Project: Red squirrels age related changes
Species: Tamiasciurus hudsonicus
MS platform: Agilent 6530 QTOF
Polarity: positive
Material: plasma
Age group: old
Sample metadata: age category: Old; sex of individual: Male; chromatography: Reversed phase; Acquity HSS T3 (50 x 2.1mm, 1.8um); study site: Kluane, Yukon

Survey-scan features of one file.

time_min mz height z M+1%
22.88 510.393 1.7e5 1 28
22.88 732.481 1.1e5 1 42
22.88 546.355 1.1e5 - -
22.88 503.372 8.7e4 1 31
22.88 468.347 8.6e4 - -
22.88 395.222 7.9e4 1 25
22.88 678.471 4.5e4 1 38
22.88 700.453 3.9e4 - -
22.88 295.195 3.9e4 1 18
22.88 336.222 3.5e4 - -
22.88 490.328 3.1e4 - -
22.88 519.364 2.7e4 - -
22.88 844.567 2.6e4 1 51
22.88 354.196 2.2e4 - -
22.89 712.453 2.3e4 - -
22.89 379.219 2.1e4 - -
22.90 569.386 4.2e4 1 33
22.90 812.539 2.0e4 - -
22.91 431.315 2.7e5 1 26
22.91 585.379 6.2e4 1 36
22.91 409.332 5.4e4 1 27
22.92 143.959 3.3e4 - -
22.92 184.986 2.7e4 - -
22.94 567.372 2.8e4 1 36
22.95 563.268 2.6e4 1 41
22.96 583.366 1.4e5 1 32
22.96 858.579 3.5e4 1 49
22.96 875.712 7.8e4 1 63
22.96 546.356 7.0e4 - -
22.96 321.211 6.9e4 1 21
22.96 879.742 5.5e4 1 59
22.96 603.466 4.6e4 1 39
22.96 364.208 4.3e4 1 33
22.96 836.550 4.1e4 1 48
22.96 671.575 3.8e4 1 48
22.96 856.567 3.4e4 1 52
22.96 283.263 2.8e4 - -
22.96 310.310 2.6e4 - -
22.96 854.552 2.1e4 1 48
22.96 327.228 2.0e4 1 22
22.96 332.293 2.0e4 - -
22.97 381.298 8.9e4 1 25
22.97 380.211 8.4e4 1 23
22.97 812.542 7.2e4 1 49
22.97 339.188 2.1e4 1 22
22.98 574.386 3.4e5 1 32
22.98 552.404 1.5e5 1 30
22.98 648.573 2.6e4 1 27
23.02 293.249 4.0e5 1 20
23.02 315.231 8.8e4 1 22
23.02 166.101 3.1e4 2 23
23.02 261.222 2.9e4 1 21
23.06 790.559 2.7e4 1 44
23.09 347.292 5.9e4 1 22
23.09 788.546 5.2e4 1 47
23.09 810.530 2.8e4 1 52
23.10 84.960 2.5e4 - -
23.11 125.986 6.2e4 1 5
23.11 143.959 5.0e4 - -
23.11 184.985 3.9e4 1 8
23.12 365.247 3.9e5 1 24
23.12 360.291 6.3e4 1 25
23.12 191.109 2.4e4 2 25
23.13 413.268 3.1e5 1 26
23.13 343.265 1.7e5 1 24
23.13 391.286 4.5e4 1 29
23.13 803.546 2.8e4 - -
23.15 783.576 1.1e5 1 50
23.16 763.608 7.1e5 1 49
23.16 814.560 3.7e4 1 50
23.16 416.374 3.0e4 1 26
23.17 393.299 2.3e6 1 26
23.17 371.317 4.3e5 1 23
23.17 338.237 4.5e4 2 49
23.17 259.191 2.9e4 - -
23.17 364.264 2.6e4 2 49
23.17 319.264 1.1e6 1 23
23.17 341.246 1.8e5 1 21
23.17 287.237 8.5e4 1 21
23.17 179.109 4.9e4 2 23
23.17 336.290 2.7e4 1 26
23.19 326.236 2.4e4 2 48
23.19 401.342 2.0e4 - -
23.20 445.329 9.5e4 1 29
23.20 485.360 3.4e4 1 30
23.20 423.330 3.3e4 1 30
23.20 369.351 3.1e4 1 28
23.21 295.263 3.0e5 1 20
23.21 167.108 5.5e4 2 21
23.21 263.236 4.7e4 1 22
23.21 314.236 4.2e4 2 43
23.21 317.245 2.3e4 1 25
23.23 810.529 2.0e4 1 52
23.24 423.254 6.8e4 - -
23.24 407.310 6.2e4 1 26
23.24 836.541 5.2e4 1 46
23.24 840.572 3.5e4 1 46
23.24 323.226 3.4e4 1 20
23.24 425.249 2.7e4 1 30
23.24 364.253 2.4e4 - -
23.24 818.567 2.1e4 1 50
23.25 796.546 3.3e4 1 50
23.27 774.565 3.2e4 1 49
23.27 457.330 2.8e4 1 30
23.30 360.325 1.9e5 1 24
23.30 338.343 1.6e5 1 24
23.32 580.435 4.6e4 1 35
23.32 901.727 1.3e5 1 62
23.33 818.588 3.1e4 1 46
23.35 367.261 1.3e5 1 26
23.35 345.279 5.2e4 1 24
23.36 343.261 6.2e4 1 24
23.37 321.279 1.5e5 1 22
23.37 606.450 3.0e4 1 36
23.37 180.117 2.4e4 2 26
23.37 816.576 7.6e4 1 48
23.40 175.622 4.2e4 2 22
23.42 772.550 3.6e4 1 45
23.45 842.591 2.1e4 1 52
23.48 441.299 3.1e4 1 30
23.48 798.565 2.2e4 1 46
23.50 297.280 1.1e5 1 21
23.50 168.117 3.2e4 2 22
23.50 188.630 3.0e4 2 26
23.50 594.451 2.3e4 1 37
23.50 316.253 2.1e4 2 46
23.51 816.578 5.8e4 1 48
23.51 718.504 2.7e4 1 43
23.55 671.575 3.9e4 1 50
23.57 84.960 3.3e4 - -
23.59 901.729 1.9e5 1 65
23.60 879.743 4.6e4 1 60
23.60 802.597 3.4e4 1 50
23.61 485.362 3.0e5 1 31
23.61 445.369 1.2e5 1 32
23.61 877.727 2.9e4 - -
23.61 947.733 2.8e4 1 64
23.61 896.771 2.2e4 1 68
23.66 675.546 1.3e5 1 42
23.67 697.527 4.0e4 1 42
23.69 479.352 3.1e4 1 32
23.71 125.986 7.7e4 - -
23.71 608.467 4.2e4 1 35
23.72 184.986 4.6e4 - -
23.72 800.580 3.1e4 1 48
23.75 728.531 2.0e4 1 48
23.76 750.541 2.8e4 1 50
23.77 701.562 1.9e5 1 42
23.77 723.544 7.8e4 1 46
23.77 370.258 2.1e4 2 43
23.77 641.407 2.8e4 1 36
23.77 497.365 2.1e4 1 29
23.78 800.565 2.8e4 1 50
23.78 822.563 2.0e4 1 55
23.81 721.587 4.2e4 1 43
23.82 143.959 5.5e4 - -
23.82 145.955 2.1e4 - -
23.82 168.983 3.9e4 - -
23.86 776.524 5.6e4 1 48
23.86 778.539 2.8e4 1 50
23.87 689.562 2.3e5 1 40
23.87 711.543 1.0e5 1 42
23.89 469.367 4.0e5 1 32
23.90 429.374 2.6e5 1 31
23.91 569.386 1.1e6 1 34
23.91 754.540 1.1e5 1 46
23.91 592.461 2.2e4 1 38
23.92 547.404 2.3e5 1 32
23.92 564.430 1.5e5 1 34
23.92 566.417 2.1e4 - -
23.93 553.391 1.0e6 1 34
23.94 531.409 4.5e5 1 33
23.94 804.553 1.2e5 1 47
23.95 730.540 2.7e5 1 43
23.96 285.181 2.0e4 2 38
23.97 752.521 5.2e4 1 44
23.97 826.542 2.3e4 1 55
23.97 742.538 1.9e4 1 46
23.99 780.555 4.9e5 1 48
24.00 802.537 2.7e5 1 48
24.00 409.754 4.2e4 2 51
24.05 756.557 4.5e5 1 46
24.05 778.538 2.0e5 1 46
24.05 397.755 3.9e4 2 45
24.09 703.577 1.4e6 1 46
24.11 725.559 2.0e5 1 42
24.11 722.545 2.7e4 2 82
24.12 371.265 5.6e4 2 46
24.12 830.567 5.6e4 1 50
24.15 768.554 4.8e4 1 47
24.16 828.552 1.8e5 1 50
24.16 706.542 3.3e4 1 42
24.16 422.761 3.2e4 2 56
24.17 806.571 5.2e5 1 50
24.17 744.555 9.4e4 1 44
24.17 766.536 2.4e4 1 44
24.21 756.556 7.2e5 1 47
24.24 778.537 1.1e5 1 48
24.24 729.592 6.6e4 1 45
24.25 397.754 2.0e4 2 49
